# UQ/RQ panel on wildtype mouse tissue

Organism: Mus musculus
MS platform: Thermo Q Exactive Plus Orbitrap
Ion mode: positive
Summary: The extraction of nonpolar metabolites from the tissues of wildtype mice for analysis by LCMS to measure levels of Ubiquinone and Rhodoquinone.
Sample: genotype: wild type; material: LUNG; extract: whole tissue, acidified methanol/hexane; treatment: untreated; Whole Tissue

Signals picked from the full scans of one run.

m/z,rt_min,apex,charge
788.510,4.09,8.5e4,1
634.451,4.09,8.0e4,-
601.528,4.12,1.2e5,-
672.528,4.15,7.4e4,-
610.601,4.16,1.1e5,-
628.498,4.16,8.3e4,-
722.502,4.16,7.7e4,-
905.525,4.16,7.5e4,-
642.509,4.17,7.0e4,-
775.431,4.20,7.1e4,-
648.482,4.22,8.0e4,2
702.216,4.23,4.8e5,1
619.435,4.23,1.1e5,-
683.383,4.23,9.7e4,-
775.447,4.23,9.4e4,-
677.494,4.23,9.0e4,-
731.554,4.23,7.5e4,-
633.406,4.23,7.2e4,-
753.495,4.24,7.4e4,-
661.513,4.26,1.6e5,-
641.367,4.27,1.4e6,1
685.393,4.27,1.2e6,1
729.419,4.27,9.2e5,1
773.440,4.27,6.2e5,1
625.397,4.27,4.4e5,1
620.438,4.27,4.3e5,1
664.461,4.27,4.3e5,-
817.454,4.27,3.5e5,1
713.444,4.27,2.4e5,1
632.636,4.27,2.0e5,1
861.499,4.27,1.7e5,1
752.505,4.27,1.6e5,-
631.635,4.27,1.5e5,-
757.452,4.27,1.4e5,-
670.424,4.27,1.3e5,-
611.356,4.27,1.2e5,1
655.382,4.27,1.2e5,-
881.658,4.27,1.2e5,-
619.427,4.27,1.1e5,-
699.404,4.27,1.1e5,1
923.630,4.27,1.1e5,1
709.490,4.27,1.1e5,-
629.607,4.27,1.1e5,-
747.519,4.27,1.0e5,-
880.596,4.27,9.2e4,-
836.574,4.27,9.0e4,-
649.426,4.27,8.8e4,1
647.466,4.27,8.6e4,-
635.410,4.27,8.4e4,-
679.441,4.27,8.1e4,-
677.471,4.27,7.9e4,-
727.389,4.27,7.3e4,1
785.581,4.27,7.2e4,-
691.030,4.28,1.4e5,-
632.485,4.28,1.3e5,2
962.622,4.28,1.0e5,1
605.399,4.28,9.7e4,-
683.364,4.28,9.7e4,-
792.543,4.28,8.3e4,-
602.597,4.28,8.0e4,-
851.594,4.28,7.1e4,1
719.554,4.29,1.8e5,-
690.529,4.33,1.7e5,1
777.589,4.33,1.6e5,2
720.050,4.33,1.5e5,2
662.008,4.33,1.2e5,1
818.477,4.33,9.2e4,-
748.567,4.34,1.8e5,2
665.462,4.34,1.6e5,-
806.606,4.34,1.5e5,2
611.600,4.34,1.1e5,-
639.341,4.34,1.0e5,-
902.690,4.34,7.8e4,-
753.492,4.34,7.1e4,-
776.235,4.36,3.5e5,1
679.449,4.36,2.5e5,-
836.134,4.36,7.2e4,-
807.621,4.38,6.9e4,-
864.630,4.39,7.9e4,-
865.672,4.39,7.6e4,-
671.452,4.41,7.2e4,-
709.499,4.42,7.7e4,-
683.383,4.43,8.3e4,-
610.596,4.45,2.5e5,-
687.389,4.45,1.7e5,-
621.431,4.45,1.4e5,-
882.671,4.45,9.5e4,-
855.649,4.45,7.6e4,-
952.689,4.45,6.9e4,-
850.256,4.48,2.0e5,1
798.668,4.48,7.6e4,-
669.422,4.49,3.5e5,-
830.631,4.49,2.8e5,1
686.558,4.49,2.5e5,-
888.627,4.49,2.2e5,-
889.651,4.49,1.9e5,-
744.564,4.49,1.8e5,-
687.398,4.49,1.3e5,-
858.669,4.49,1.3e5,-
863.618,4.49,1.3e5,-
